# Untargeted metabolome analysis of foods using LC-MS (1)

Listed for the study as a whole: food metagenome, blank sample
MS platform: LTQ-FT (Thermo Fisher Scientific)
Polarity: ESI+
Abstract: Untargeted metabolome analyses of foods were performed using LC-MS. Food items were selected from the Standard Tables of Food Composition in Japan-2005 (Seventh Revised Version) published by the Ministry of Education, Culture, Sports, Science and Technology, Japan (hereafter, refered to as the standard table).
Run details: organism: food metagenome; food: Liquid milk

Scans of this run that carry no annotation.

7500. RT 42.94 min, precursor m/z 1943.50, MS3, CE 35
mz;rel. int.
1323.5930;9
1764.6711;5
1782.6562;22
1796.6726;5
1850.5752;5
1851.5696;4
1859.5564;14
1860.8071;5
1861.8018;7
1866.5044;8
1869.2783;14
1875.6260;9
1880.2026;6
1900.7273;7
1903.0347;31
1906.5784;4
1909.5947;21
1918.7180;64
1926.8127;100
1929.1677;65
1932.3650;4
1940.5679;26

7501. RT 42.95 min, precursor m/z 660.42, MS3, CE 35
mz;rel. int.
359.8520;25
373.1556;25
376.9966;32
386.0135;34
416.4967;47
461.5553;29
470.1769;38
507.4899;24
526.6199;63
527.4520;24
529.5217;88
591.3163;32
604.8076;74
605.5120;24
608.5001;36
613.6687;42
625.3325;27
642.5328;100
643.9844;50
644.6417;28
649.0746;56
650.5833;29

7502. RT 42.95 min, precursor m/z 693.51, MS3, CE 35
mz;rel. int.
288.2590;49
289.2956;21
319.7157;25
377.3775;55
386.3026;58
441.4713;23
529.5922;100
531.7364;35
540.9816;28
576.3127;19
599.4963;17
606.9926;80
613.6773;19
617.4873;55
643.6902;44
645.0248;53
652.6696;29
654.7943;87
660.2170;52
660.8533;76
661.6445;56
681.0768;64

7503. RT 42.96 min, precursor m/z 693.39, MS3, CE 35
mz;rel. int.
377.3903;6
378.4837;7
386.0837;8
401.2906;8
417.5113;6
484.9829;7
519.3802;6
526.5985;6
529.5223;22
530.4107;8
540.4924;8
573.9948;12
575.9556;14
607.2695;9
633.4542;9
642.6491;17
644.8707;14
654.5447;13
660.4781;100
668.8453;9
678.2698;7
681.2758;15

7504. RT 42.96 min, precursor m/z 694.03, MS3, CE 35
mz;rel. int.
371.3756;11
416.2989;12
450.6698;10
506.8015;18
520.3328;10
529.5406;35
530.3042;9
533.5103;12
540.4368;23
541.5120;10
576.0206;9
589.8270;10
605.2608;24
607.1089;17
634.3646;9
642.7115;22
643.8947;10
654.4835;74
660.4448;100
662.7106;9
669.3336;16
682.0496;20

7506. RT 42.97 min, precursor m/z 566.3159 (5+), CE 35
mz;rel. int.
376.5249;9
377.4843;6
425.8826;9
495.6957;15
529.5810;10
596.9550;6
606.2336;22
641.1547;8
642.5422;10
643.5280;13
644.4106;7
660.4700;100
673.7941;8
687.0180;10
693.7395;28
729.7001;8
731.7966;17
817.7795;5
908.7333;16
1961.9733;10
1967.9119;14
1981.1874;18

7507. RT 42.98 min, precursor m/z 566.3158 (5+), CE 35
mz;rel. int.
376.5054;22
425.8360;17
495.5654;30
529.5156;20
606.4234;31
641.1190;23
642.5844;19
643.2803;14
643.9507;20
654.6702;14
660.1561;60
660.7929;100
686.9191;16
693.5609;67
729.7565;15
731.7645;32
908.7493;23
1955.4449;20
1977.5148;27
1992.6200;16
1993.2867;92
1999.6095;16

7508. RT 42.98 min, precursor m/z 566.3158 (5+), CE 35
mz;rel. int.
361.0468;10
376.2092;13
412.0107;14
426.1201;12
495.6440;22
529.4873;12
555.9693;8
596.9711;11
606.2726;18
641.0599;12
642.6323;13
643.4395;15
660.4310;100
673.9257;18
687.0547;19
693.6634;45
731.7964;16
908.8066;18
909.7042;10
1953.6038;8
1988.8385;11
1996.3678;32

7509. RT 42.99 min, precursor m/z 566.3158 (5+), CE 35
mz;rel. int.
361.3531;9
376.5153;11
411.9401;11
425.9770;14
495.7134;31
529.5244;17
596.9841;12
606.2808;17
641.0948;18
642.6159;12
643.5563;20
654.6158;12
660.3909;100
661.1071;48
687.0234;21
692.7760;11
693.6796;41
729.6006;11
731.8901;25
774.7880;11
908.7873;18
1968.8944;15

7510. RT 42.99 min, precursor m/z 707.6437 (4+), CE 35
mz;rel. int.
529.4932;2
660.4011;3
673.8414;2
686.9485;2
693.5272;100
738.1860;3
751.4865;16
752.4874;6
817.5669;4
818.2586;3
853.8495;3
854.5998;16
857.0992;3
860.2543;11
894.8911;4
897.7822;4
899.6978;2
908.7637;5
965.3337;4
989.9717;4
1029.9185;2
1949.8463;14

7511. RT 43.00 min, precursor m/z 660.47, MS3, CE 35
mz;rel. int.
288.2336;20
359.8589;19
373.6259;26
398.3503;27
406.0421;19
416.5674;19
469.9973;23
484.1063;75
512.2580;29
526.5606;65
529.4021;100
530.6893;17
534.6111;20
568.2993;20
596.0490;48
604.8438;21
605.7774;56
612.6518;23
642.6244;26
644.5229;22
648.4220;74
650.6069;25

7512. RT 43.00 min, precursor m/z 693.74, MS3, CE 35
mz;rel. int.
277.3564;16
368.4343;11
400.8544;37
416.3601;46
511.3453;35
524.4036;32
525.3231;40
529.5641;69
531.8276;17
540.9235;47
590.7234;37
604.9909;25
605.6251;31
607.4081;9
617.0692;32
620.0187;35
640.4904;17
642.6069;14
660.5459;12
661.2310;18
669.4951;30
682.3749;100

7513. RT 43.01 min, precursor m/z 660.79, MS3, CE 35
mz;rel. int.
312.6470;18
368.8573;46
433.4805;24
441.5252;73
469.9868;42
480.6531;15
497.9289;20
502.5486;43
507.3186;56
517.2241;16
526.7357;100
529.4908;39
596.2598;14
605.3112;39
617.4271;44
626.1181;16
642.6353;30
643.7684;15
645.2032;73
648.7747;75
649.5450;67
650.2922;55

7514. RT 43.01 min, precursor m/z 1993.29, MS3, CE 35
mz;rel. int.
1862.2756;3
1898.5598;3
1899.3528;4
1907.7737;5
1918.2473;100
1920.8135;3
1928.4875;6
1935.0579;6
1940.4263;3
1945.2644;10
1946.9690;5
1961.3584;3
1963.1074;4
1964.4543;5
1965.5061;3
1969.1497;3
1972.8464;27
1981.0759;3
1982.0601;26
1987.4744;8
1988.2048;3
1989.3206;3

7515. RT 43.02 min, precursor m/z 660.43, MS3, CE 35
mz;rel. int.
260.2684;17
377.1050;31
385.9177;19
416.3062;39
428.3850;16
469.8163;52
470.4466;43
484.4521;22
506.9763;18
526.6303;68
529.6931;32
530.6105;20
531.5797;18
540.5178;32
556.4013;26
573.9562;100
581.0042;22
591.0982;29
605.0958;33
642.6091;72
643.8298;21
649.1723;18

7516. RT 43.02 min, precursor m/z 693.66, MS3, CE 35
mz;rel. int.
367.9487;31
441.4572;21
464.2625;11
510.5364;23
529.6341;22
531.5140;10
547.0481;27
591.1677;28
592.2299;10
606.7969;16
610.1589;34
611.3322;29
617.5496;13
633.5255;17
642.7709;42
650.6923;10
660.1125;100
660.7586;41
668.9617;30
678.2429;18
681.4907;60
682.4131;11

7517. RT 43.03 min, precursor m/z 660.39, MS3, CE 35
mz;rel. int.
359.7371;39
416.5364;38
432.7812;26
441.5382;46
450.5995;44
469.9669;87
471.0034;58
506.7831;30
527.0060;57
529.4890;98
573.2473;37
574.2338;31
595.5812;43
604.8548;32
605.9377;39
612.7227;40
614.0109;46
617.5334;32
622.5834;39
642.8112;100
648.5548;96
649.2786;64

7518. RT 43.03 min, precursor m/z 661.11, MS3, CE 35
mz;rel. int.
240.3364;18
353.9150;17
416.4247;53
441.6617;28
470.1248;39
472.3761;17
484.0946;24
508.2036;33
526.8740;71
529.5616;53
530.6354;27
540.9208;75
574.1827;100
574.8443;37
591.0475;21
605.9658;34
612.4091;21
640.9921;19
642.8320;24
643.5963;23
648.9411;63
653.4266;22

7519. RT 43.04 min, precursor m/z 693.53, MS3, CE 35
mz;rel. int.
376.8746;6
441.5528;5
519.7487;10
529.5464;28
530.5753;6
540.2305;7
540.9608;7
574.0644;6
576.4531;5
593.0449;8
605.0887;10
607.4254;10
642.5464;23
643.6238;5
650.5243;10
654.4629;13
655.2738;5
660.4407;100
661.2869;13
669.1776;12
676.1544;5
681.8937;5

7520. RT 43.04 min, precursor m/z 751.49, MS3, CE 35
mz;rel. int.
250.8685;7
302.3359;8
355.3479;9
361.2997;41
372.0580;10
373.2706;12
466.2198;23
483.4315;38
484.2346;32
501.3865;34
587.2625;16
605.5710;10
606.5189;9
614.3296;14
618.4548;14
622.5341;8
624.4727;12
706.6650;18
707.5945;11
716.5125;27
733.4280;100
734.5071;50

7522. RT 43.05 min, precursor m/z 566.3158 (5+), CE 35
mz;rel. int.
376.4557;12
425.9415;13
495.5369;16
529.5053;14
606.3460;18
641.0872;16
642.4972;13
643.5323;27
654.6054;9
660.4605;100
673.8186;13
686.9280;14
693.1929;12
693.8376;25
731.9510;18
827.2662;8
908.5167;10
909.3212;13
1967.4207;24
1984.1171;16
1984.9706;9
1995.5192;12

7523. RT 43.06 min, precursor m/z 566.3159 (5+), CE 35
mz;rel. int.
376.5805;16
426.1302;12
495.6530;14
529.5617;15
606.3152;13
641.2209;15
642.5823;14
643.6548;15
660.4639;100
661.3819;10
673.8545;12
687.0684;17
693.5891;49
729.7750;13
731.6623;12
732.3972;11
827.2767;7
908.8198;19
965.2923;10
1922.2727;17
1962.5758;8
1991.0887;15

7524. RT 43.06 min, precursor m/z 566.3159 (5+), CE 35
mz;rel. int.
376.5588;14
425.7841;12
495.5649;17
529.5496;14
597.2401;8
606.2454;14
642.6216;13
643.6869;21
660.4751;100
686.9362;13
687.6480;10
693.4719;25
729.8354;16
731.8183;18
908.8469;17
965.5458;8
1936.7078;8
1966.2527;10
1967.2496;10
1969.6443;18
1980.0800;9
1981.1844;48

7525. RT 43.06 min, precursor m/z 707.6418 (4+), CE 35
mz;rel. int.
646.9879;5
687.3511;4
693.5229;100
737.8234;4
751.4628;19
752.4745;6
817.3797;3
832.6573;3
854.4073;15
855.1838;5
860.2678;12
894.9561;4
897.9710;3
908.4833;3
909.4534;3
965.2556;4
966.4678;3
990.1044;6
1094.0098;3
1958.9386;5
1994.9510;3
1999.0295;3

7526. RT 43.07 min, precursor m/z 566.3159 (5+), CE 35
mz;rel. int.
376.5883;14
411.9081;9
425.9992;7
495.7134;19
529.5013;10
605.0311;6
606.6961;9
628.0718;8
640.9399;12
642.6003;9
643.5016;23
654.7294;8
660.4808;100
673.7479;12
687.0966;18
693.4559;35
731.6562;11
732.4023;10
908.7759;16
909.9155;8
1840.2928;9
1980.0455;9

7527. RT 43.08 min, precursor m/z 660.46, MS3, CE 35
mz;rel. int.
359.9475;19
368.0311;19
377.2944;39
416.2635;38
441.7271;31
471.1478;34
484.9344;16
489.0512;33
529.5202;66
531.5397;18
540.3716;29
580.5502;16
582.5633;22
591.0717;16
596.2726;20
611.4855;32
613.7977;23
614.4097;16
617.2504;18
642.6616;100
643.7135;16
649.1585;46

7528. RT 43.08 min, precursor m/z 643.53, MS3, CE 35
mz;rel. int.
227.3019;18
311.8198;41
365.2348;55
385.2860;13
396.3434;21
426.0142;52
483.9166;49
496.6219;48
511.7363;22
514.6008;72
515.5972;92
573.8162;53
574.4334;39
582.1845;12
583.1951;17
593.7872;16
597.2924;11
598.0755;25
610.9379;100
625.5656;37
626.8908;15
635.0605;99

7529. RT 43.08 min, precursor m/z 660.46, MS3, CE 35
mz;rel. int.
242.3922;22
248.9272;19
314.3870;31
441.5155;32
469.8704;56
471.5091;20
495.4034;27
508.3300;22
511.5052;38
526.4363;66
529.5699;100
540.6285;26
548.8543;33
555.9918;34
573.8412;88
588.7966;34
603.6475;32
604.9763;25
613.2285;30
617.7264;17
627.9844;33
642.5031;73

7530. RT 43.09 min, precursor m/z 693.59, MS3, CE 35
mz;rel. int.
377.2451;13
417.4078;11
450.3807;14
529.7032;23
531.5040;10
533.0071;14
576.0885;14
577.9999;15
590.5488;29
611.3867;19
614.0154;15
627.8516;19
642.6979;42
644.1339;48
650.6339;40
652.4449;16
655.0411;15
660.1095;56
660.8569;100
672.1460;21
673.7258;65
677.9797;35

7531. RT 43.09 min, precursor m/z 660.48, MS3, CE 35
mz;rel. int.
288.1823;18
377.0483;29
386.0417;23
401.2405;12
416.5417;16
435.2725;10
441.7503;14
450.4667;26
470.1650;20
483.8022;16
507.0646;16
526.4391;23
529.5515;28
530.5379;25
537.3437;22
540.4472;20
574.3170;27
641.1776;13
642.5961;100
644.0513;19
646.9361;11
648.6415;24

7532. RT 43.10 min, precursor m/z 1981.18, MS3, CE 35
mz;rel. int.
1705.1687;10
1771.8823;9
1794.1318;29
1824.7654;6
1843.7832;33
1865.4270;7
1870.8792;11
1905.5654;24
1931.6101;13
1940.5466;6
1945.0803;9
1946.5234;13
1948.0608;57
1954.8286;7
1959.7898;14
1960.7087;100
1966.1873;12
1970.5215;33
1973.4089;9
1975.3003;15
1976.6365;10
1979.4246;46

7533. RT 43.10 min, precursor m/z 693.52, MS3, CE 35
mz;rel. int.
258.0184;8
360.1545;10
377.7045;13
416.3082;11
442.1462;9
475.3675;9
512.6370;8
527.7906;10
529.5382;35
532.4188;14
576.0452;12
605.3483;15
607.0264;12
607.7720;9
640.0555;8
654.5792;41
658.6080;8
659.9279;16
660.6257;100
677.2594;11
681.5018;24
682.2865;8

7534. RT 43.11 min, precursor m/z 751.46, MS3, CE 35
mz;rel. int.
302.1453;8
361.2773;55
362.0992;16
379.3421;9
449.1957;9
466.3054;9
483.3519;73
484.3147;30
501.3349;42
605.3434;8
614.6537;18
618.3497;15
679.5007;13
705.6644;9
706.5755;19
710.4875;17
715.8864;20
716.7577;14
717.4146;14
733.3824;100
734.5218;53
742.8135;14

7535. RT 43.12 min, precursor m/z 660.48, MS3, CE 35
mz;rel. int.
417.4968;36
441.9584;22
450.2799;28
469.8645;77
483.8258;28
506.7693;19
511.6654;32
526.9839;36
529.5234;100
531.5969;44
538.2787;33
538.9411;22
540.9263;27
574.0444;69
596.3586;37
605.4047;62
613.5415;51
631.9139;25
633.0969;23
642.5715;70
643.8104;44
648.7803;27

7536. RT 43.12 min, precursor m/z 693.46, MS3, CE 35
mz;rel. int.
385.8275;33
398.0954;5
434.5114;15
447.2485;18
470.3488;6
513.7415;5
514.8066;11
529.4367;10
605.4158;30
628.6724;6
638.6148;71
640.2325;64
642.8115;6
643.8174;7
654.9359;93
655.6468;30
660.5720;5
661.2969;100
678.0416;76
679.1034;27

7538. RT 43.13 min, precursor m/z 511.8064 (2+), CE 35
mz;rel. int.
185.1946;2
212.9514;7
405.8007;100
406.8524;3
502.8797;2
713.5817;2
728.5999;3
810.6636;93
811.6304;3
891.5635;2

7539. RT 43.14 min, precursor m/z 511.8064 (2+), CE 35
mz;rel. int.
213.0825;6
405.9499;100
406.9288;2
810.5224;43
811.6137;22

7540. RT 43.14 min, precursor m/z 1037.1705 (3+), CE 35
mz;rel. int.
503.4133;11
949.6179;83
955.5660;51
960.7896;11
983.5991;95
984.4169;15
993.3540;52
997.9404;16
998.7521;12
1004.8298;45
1015.2986;14
1064.2646;76
1204.2621;29
1295.1490;13
1304.3181;46
1354.9630;27
1432.8319;100
1489.5297;13
1973.5154;24
1981.0011;28
1996.1862;16
1999.2395;13

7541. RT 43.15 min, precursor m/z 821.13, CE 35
mz;rel. int.
689.5309;8
716.7885;22
730.3884;20
736.7457;33
751.9748;9
753.6907;67
756.1120;14
756.9251;12
757.6826;20
759.3090;9
775.2677;11
777.1388;20
778.1462;100
782.2151;21
783.0873;21
786.4880;99
792.1232;22
794.7674;13
800.9319;17
803.2083;18
805.2768;25
808.0912;9

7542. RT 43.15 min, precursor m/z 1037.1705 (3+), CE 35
mz;rel. int.
949.7891;100
955.7478;70
960.8551;18
982.9934;19
983.6552;67
984.5203;42
993.4786;73
998.1545;17
1004.8433;54
1064.2434;84
1204.3783;21
1295.4001;20
1304.0609;24
1304.7633;50
1354.7745;26
1433.0302;85
1433.7257;18
1489.5629;16
1970.9713;19
1975.4172;58
1976.8378;76
1989.0642;28

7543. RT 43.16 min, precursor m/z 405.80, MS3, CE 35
mz;rel. int.
135.9818;15
233.0666;100
261.1109;36
277.2983;3
295.3137;3
326.3623;4
360.4506;10
382.8369;19
396.8604;43

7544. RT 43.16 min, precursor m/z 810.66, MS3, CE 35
mz;rel. int.
261.0746;26
359.1754;11
360.2747;21
402.3548;11
434.3904;15
499.4553;22
516.3622;78
550.7316;12
634.3992;38
637.4995;23
651.4610;24
662.5151;22
663.6236;15
679.5086;67
697.4562;100
747.4407;16
750.6698;12
764.7565;14
774.5936;14
775.4821;12
792.5303;20
793.5238;68

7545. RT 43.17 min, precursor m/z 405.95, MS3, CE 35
mz;rel. int.
135.8763;8
233.1794;100
234.1059;3
261.1120;85
295.3488;7
340.4540;12
349.4460;25
357.2535;5
360.3071;4
383.5471;7
396.8340;6

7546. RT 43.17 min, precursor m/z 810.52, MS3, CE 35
mz;rel. int.
256.0552;17
261.1332;16
360.2278;19
434.2975;13
482.4748;9
499.4347;28
516.3485;100
534.3685;16
633.4380;11
634.2731;21
636.5332;11
637.6290;13
651.3467;46
662.4160;26
663.4313;16
679.4349;49
681.5543;12
697.4092;92
698.6535;18
792.5283;8
793.4668;51
794.5339;15

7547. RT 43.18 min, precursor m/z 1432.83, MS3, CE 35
mz;rel. int.
770.6074;4
970.8527;6
1163.8999;3
1374.8948;4
1383.7563;100
1384.4915;2

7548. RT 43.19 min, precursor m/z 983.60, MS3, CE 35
mz;rel. int.
364.5702;2
826.6689;6
849.5842;6
856.9224;4
884.1646;12
884.8090;12
939.2435;12
945.3977;4
955.6245;100
965.0986;4

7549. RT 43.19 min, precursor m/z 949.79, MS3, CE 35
mz;rel. int.
556.2841;7
726.9957;4
785.5994;4
825.6642;3
856.3154;15
883.5906;3
884.3805;18
896.0425;16
910.4564;11
911.1574;9
917.1110;100
923.3691;4
927.6636;3
932.3668;14

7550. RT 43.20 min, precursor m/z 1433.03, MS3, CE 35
mz;rel. int.
890.9452;4
1040.4198;7
1057.3221;6
1080.9963;6
1177.8137;2
1334.2542;9
1369.5667;16
1374.7527;61
1375.6173;8
1383.7622;100
1384.4536;19
1411.1171;10

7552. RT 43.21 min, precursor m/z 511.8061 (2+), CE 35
mz;rel. int.
185.1272;2
213.0413;7
405.8963;100
810.5864;69

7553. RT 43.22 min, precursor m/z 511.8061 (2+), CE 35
mz;rel. int.
213.0022;2
405.9829;100
572.3555;2
810.5768;42
811.5215;19

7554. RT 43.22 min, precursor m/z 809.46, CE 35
mz;rel. int.
496.3587;21
606.1493;40
637.9670;31
722.5004;26
730.4723;50
731.6585;32
734.5215;36
738.4710;26
751.5424;30
753.7786;86
756.9059;47
759.5408;23
761.5316;24
762.3427;34
764.9711;31
775.5602;59
778.0631;24
780.5051;28
783.2173;29
786.5773;100
789.7078;34
795.3452;25

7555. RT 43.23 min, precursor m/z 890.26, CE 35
mz;rel. int.
740.0934;15
757.0228;15
762.4127;15
802.6168;16
807.6011;21
812.4790;29
825.3541;25
840.6214;20
848.5567;45
850.1662;28
852.7591;30
853.8461;77
857.0347;20
859.7389;62
860.8747;16
863.9080;100
865.1026;24
869.5806;22
872.6098;23
873.2751;16
878.1776;17
879.0527;20

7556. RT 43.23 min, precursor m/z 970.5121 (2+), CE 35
mz;rel. int.
937.1496;20
939.1841;20
948.2012;26
950.7090;17
954.8546;29
1022.1758;35
1025.2122;28
1028.4698;16
1043.0007;17
1047.1748;25
1052.1260;26
1054.2065;22
1066.3239;15
1134.0001;34
1142.3926;32
1143.5548;30
1192.5382;15
1340.8853;18
1875.4187;100
1895.6169;20
1931.6287;23
1933.9137;21

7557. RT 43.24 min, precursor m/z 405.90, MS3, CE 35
mz;rel. int.
232.8237;73
261.1682;75
349.3438;100
382.7165;86

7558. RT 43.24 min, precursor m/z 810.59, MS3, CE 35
mz;rel. int.
235.0723;28
261.1168;18
395.0907;6
402.3016;9
417.3888;6
474.5037;7
481.2718;8
499.5295;48
516.7198;43
520.8147;18
532.5766;13
550.6090;7
634.7960;18
651.0609;21
652.1174;7
663.4588;12
679.5375;64
694.5668;10
697.4391;100
748.4907;54
792.6332;55
793.6545;35

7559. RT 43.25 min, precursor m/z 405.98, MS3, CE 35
mz;rel. int.
136.1052;5
233.2078;38
261.1607;100
262.1377;3
326.8580;7
340.1700;6
340.8792;6
349.3909;54
360.2479;6
382.7375;7
396.9352;57

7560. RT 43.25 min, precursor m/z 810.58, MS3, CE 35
mz;rel. int.
261.0011;38
268.5959;49
303.3147;100
473.4352;51
499.4493;20
516.0892;21
619.4080;84
651.7263;27
747.4456;28
748.4995;17
751.8245;11
775.4445;16
793.5457;75

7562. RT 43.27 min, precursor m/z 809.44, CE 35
mz;rel. int.
559.6216;15
638.6842;14
724.2342;16
730.4382;14
736.7823;17
753.8135;38
755.8994;34
756.7685;61
762.0365;52
762.7757;15
775.5837;61
778.2122;100
779.5322;34
783.0059;42
786.4134;56
789.0478;21
789.6632;24
791.9067;16
793.8587;17
794.5698;14
796.4542;43
797.7474;15

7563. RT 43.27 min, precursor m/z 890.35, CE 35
mz;rel. int.
505.1761;30
540.4689;14
631.2488;14
753.9401;37
757.1974;22
766.4529;21
785.0971;15
786.4838;22
798.4416;14
803.8653;15
807.9407;100
832.9609;15
849.5445;65
850.6376;20
852.7300;35
853.5817;22
856.1175;34
857.2045;22
863.8641;94
868.4063;34
875.6113;34
877.5852;24

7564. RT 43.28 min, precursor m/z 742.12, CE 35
mz;rel. int.
559.7133;15
564.3622;22
587.8733;23
606.2281;36
635.2288;19
656.4058;16
663.0616;23
687.8316;37
691.2910;100
692.2374;19
693.9962;28
700.6489;17
704.7020;50
707.7153;20
710.7151;25
713.1782;41
717.0847;29
719.4538;15
725.0797;19
725.7413;17
726.9135;21
728.8635;18

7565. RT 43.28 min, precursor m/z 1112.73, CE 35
mz;rel. int.
704.6199;25
787.2399;31
807.7329;69
850.8920;27
859.6207;27
863.5958;21
869.1206;32
898.1589;17
913.0494;39
933.1562;19
967.5393;37
982.1182;28
990.3718;36
1033.1436;29
1076.2924;28
1081.7993;100
1083.0798;46
1084.2195;53
1087.0708;42
1090.5422;61
1092.9125;44
1094.6976;19

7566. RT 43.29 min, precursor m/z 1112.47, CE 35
mz;rel. int.
398.8536;32
461.6783;10
568.6608;34
584.2839;10
594.4677;27
613.7295;16
663.5865;41
847.5320;7
915.8301;25
1013.9240;11
1015.8118;20
1031.4275;11
1033.7438;10
1066.9650;28
1071.7073;54
1073.3389;52
1077.7036;100
1084.3108;16
1090.1355;45
1093.7196;14
1099.8049;29

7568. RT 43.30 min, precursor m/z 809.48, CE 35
mz;rel. int.
606.1267;21
638.8117;19
658.2427;14
691.6077;18
700.8799;18
704.6804;30
717.1311;19
730.1393;22
753.5535;27
754.3389;14
755.8001;16
756.9309;65
759.5829;16
762.4603;13
767.0513;15
775.5926;35
778.1969;100
784.5236;15
786.4732;58
791.6602;20
792.3433;13
796.6548;36
